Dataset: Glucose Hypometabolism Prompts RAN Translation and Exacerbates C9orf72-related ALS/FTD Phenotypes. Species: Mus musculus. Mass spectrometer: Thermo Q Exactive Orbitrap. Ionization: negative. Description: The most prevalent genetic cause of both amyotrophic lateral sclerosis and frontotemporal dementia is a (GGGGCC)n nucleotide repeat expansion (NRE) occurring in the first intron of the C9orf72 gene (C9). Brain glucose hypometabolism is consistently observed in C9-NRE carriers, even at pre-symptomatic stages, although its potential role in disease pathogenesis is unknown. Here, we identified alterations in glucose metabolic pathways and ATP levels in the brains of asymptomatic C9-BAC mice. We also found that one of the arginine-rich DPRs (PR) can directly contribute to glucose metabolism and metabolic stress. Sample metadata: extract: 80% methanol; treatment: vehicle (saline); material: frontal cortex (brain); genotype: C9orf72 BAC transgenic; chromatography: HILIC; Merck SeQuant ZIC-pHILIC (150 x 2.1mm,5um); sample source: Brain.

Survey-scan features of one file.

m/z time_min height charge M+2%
96.970 6.34 1.9e5 - -
321.019 6.34 9.2e4 - -
212.002 6.34 5.2e4 - -
403.022 6.34 1.8e4 - -
148.906 6.39 8.7e4 - -
168.836 6.39 4.8e4 - -
132.868 6.39 1.8e4 - -
174.829 6.39 1.7e4 - -
170.833 6.41 8.5e4 - -
172.830 6.41 4.0e4 - -
381.009 6.41 2.5e4 - -
226.083 6.41 2.1e4 - -
328.984 6.43 1.5e4 - -
340.924 6.46 3.8e4 - -
305.023 6.46 3.7e4 - -
115.015 6.46 2.8e4 - -
181.009 6.48 6.7e4 - -
119.030 6.48 3.4e4 - -
178.880 6.48 3.4e4 - -
304.097 6.48 1.9e4 - -
148.906 6.50 9.3e4 - -
246.981 6.50 4.0e4 - -
263.012 6.50 2.8e4 - -
119.000 6.50 2.7e4 - -
119.070 6.50 1.7e4 - -
352.104 6.52 3.2e4 - -
187.108 6.52 3.0e4 - -
116.043 6.52 1.6e4 - -
146.908 6.54 2.0e5 - -
162.023 6.54 6.7e4 - -
193.071 6.54 3.9e4 - -
229.048 6.54 2.0e4 - -
262.955 6.54 1.8e4 - -
147.045 6.57 8.4e4 - -
351.132 6.57 5.4e4 - -
356.098 6.57 3.7e4 - -
135.066 6.57 3.6e4 - -
260.059 6.57 3.0e4 - -
246.074 6.59 2.0e5 1 -
158.046 6.59 8.3e4 - -
204.970 6.59 3.5e4 - -
338.088 6.59 3.2e4 - -
213.017 6.59 3.2e4 - -
249.049 6.59 2.3e4 - -
328.077 6.59 2.0e4 - -
222.030 6.59 1.9e4 - -
119.001 6.59 1.9e4 - -
404.063 6.59 1.8e4 - -
97.029 6.59 1.8e4 - -
195.087 6.59 1.8e4 - -
159.030 6.61 3.5e4 - -
143.991 6.61 2.0e4 - -
422.927 6.61 1.7e4 - -
387.026 6.61 1.6e4 - -
128.038 6.63 3.8e4 - -
164.077 6.63 2.6e4 - -
204.064 6.63 2.3e4 - -
138.031 6.63 2.2e4 - -
128.041 6.63 1.9e4 - -
338.037 6.65 3.8e4 - -
130.080 6.67 2.0e4 - -
162.056 6.67 1.6e4 - -
119.039 6.70 3.9e4 - -
252.087 6.70 1.9e4 - -
73.970 6.70 1.7e4 - -
179.035 6.72 3.4e4 - -
210.931 6.72 3.4e4 - -
103.004 6.72 1.9e4 - -
317.148 6.72 1.7e4 - -
202.108 6.74 1.0e5 - -
262.129 6.74 6.3e4 - -
130.082 6.74 5.6e4 - -
212.090 6.76 1.9e5 1 -
158.118 6.76 1.9e5 1 -
208.934 6.76 9.1e4 - -
235.953 6.76 6.8e4 - -
304.052 6.76 5.0e4 - -
344.132 6.76 4.8e4 - -
218.139 6.76 3.5e4 - -
304.104 6.76 3.3e4 - -
139.999 6.76 2.2e4 - -
222.077 6.76 1.9e4 - -
188.046 6.76 1.8e4 - -
426.135 6.76 1.7e4 - -
253.019 6.76 1.5e4 - -
226.075 6.78 3.8e4 - -
283.164 6.78 3.5e4 - -
322.114 6.78 3.4e4 - -
272.098 6.78 2.2e4 - -
232.924 6.78 1.6e4 - -
235.034 6.80 2.3e4 - -
158.910 6.82 5.2e4 - -
130.083 6.84 4.6e4 - -
325.107 6.84 2.1e4 - -
256.996 6.86 1.7e4 - -
189.034 6.88 1.1e5 - -
141.011 6.88 2.9e4 - -
208.028 6.91 4.5e4 - -
381.060 6.91 3.2e4 - -
125.900 6.91 2.5e4 - -
363.050 6.91 1.6e4 - -
130.051 6.93 1.2e5 - -
176.093 6.93 9.5e4 - -
507.065 6.93 2.6e4 - -
170.082 6.93 2.3e4 - -
132.012 6.95 1.3e5 - -
215.103 6.95 2.7e4 - -
324.039 6.95 2.5e4 - -
513.082 6.95 2.3e4 - -
117.039 6.95 1.8e4 - -
467.034 6.95 1.8e4 - -
330.069 6.97 2.3e5 1 -
303.050 6.97 2.1e5 - -
116.928 6.97 1.1e5 - -
305.047 6.97 8.0e4 - -
294.993 6.97 7.0e4 - -
180.033 6.97 6.9e4 - -
195.906 6.97 4.9e4 - -
467.086 6.97 2.8e4 - -
478.161 6.97 2.6e4 - -
172.830 6.97 2.2e4 - -
151.007 6.97 2.2e4 - -
640.142 6.97 2.0e4 - -
557.136 6.99 2.4e5 1 -
425.062 6.99 5.7e4 - -
441.090 6.99 5.1e4 - -
803.234 6.99 4.3e4 1 -
175.061 6.99 4.1e4 - -
372.970 6.99 4.0e4 - -
184.061 6.99 3.3e4 - -
543.139 6.99 2.9e4 - -
449.024 6.99 2.4e4 - -
579.118 6.99 2.3e4 - -
165.055 6.99 2.2e4 - -
186.077 6.99 2.0e4 - -
119.001 6.99 1.9e4 - -
133.041 6.99 1.6e4 - -
117.929 6.99 1.5e4 - -
268.070 7.01 1.4e5 - -
494.170 7.01 3.2e4 - -
293.997 7.01 2.7e4 - -
633.122 7.01 2.4e4 - -
409.085 7.01 2.1e4 - -
244.965 7.01 1.8e4 - -
180.066 7.01 1.8e4 - -
399.058 7.01 1.7e4 - -
655.112 7.01 1.6e4 - -
201.113 7.01 1.6e4 - -
437.214 7.03 2.2e5 1 -
486.184 7.03 1.9e5 1 -
309.112 7.03 1.7e5 1 -
254.080 7.03 1.3e5 - -
639.140 7.03 7.5e4 - -
825.216 7.03 6.6e4 1 -
847.198 7.03 5.8e4 1 -
365.050 7.03 5.8e4 - -
400.054 7.03 5.6e4 1 -
256.077 7.03 4.6e4 - -
119.031 7.03 3.3e4 - -
573.109 7.03 3.1e4 - -
146.082 7.03 3.0e4 - -
508.165 7.03 3.0e4 - -
244.100 7.03 2.7e4 - -
325.032 7.03 2.3e4 - -
721.142 7.03 2.2e4 - -
318.028 7.03 2.1e4 - -
445.200 7.03 2.0e4 - -
293.069 7.03 1.9e4 - -
219.101 7.03 1.8e4 - -
227.092 7.03 1.6e4 - -
322.077 7.05 1.7e5 1 -
392.068 7.05 1.1e5 1 -
110.976 7.05 1.1e5 - -
409.146 7.05 8.7e4 - -
321.080 7.05 4.3e4 - -
267.189 7.05 3.3e4 - -
303.002 7.05 2.2e4 - -
140.072 7.05 1.9e4 - -
391.021 7.05 1.8e4 - -
133.050 7.07 6.9e4 - -
300.106 7.07 4.8e4 - -
266.955 7.07 2.3e4 - -
447.054 7.07 2.3e4 - -
371.058 7.07 2.1e4 - -
453.061 7.07 1.8e4 - -
431.079 7.09 1.2e5 1 -
459.100 7.09 2.0e4 - -
125.047 7.09 1.8e4 - -
228.009 7.11 7.9e4 - -
167.002 7.11 1.9e4 - -
127.998 7.11 1.6e4 - -
226.012 7.13 2.1e5 - -
234.033 7.13 1.2e5 - -
221.030 7.13 2.6e4 - -
188.056 7.13 2.3e4 - -
131.084 7.13 1.7e4 - -
191.078 7.13 1.6e4 - -
429.151 7.13 1.6e4 - -
253.031 7.16 1.2e5 - -
130.083 7.16 2.0e4 - -
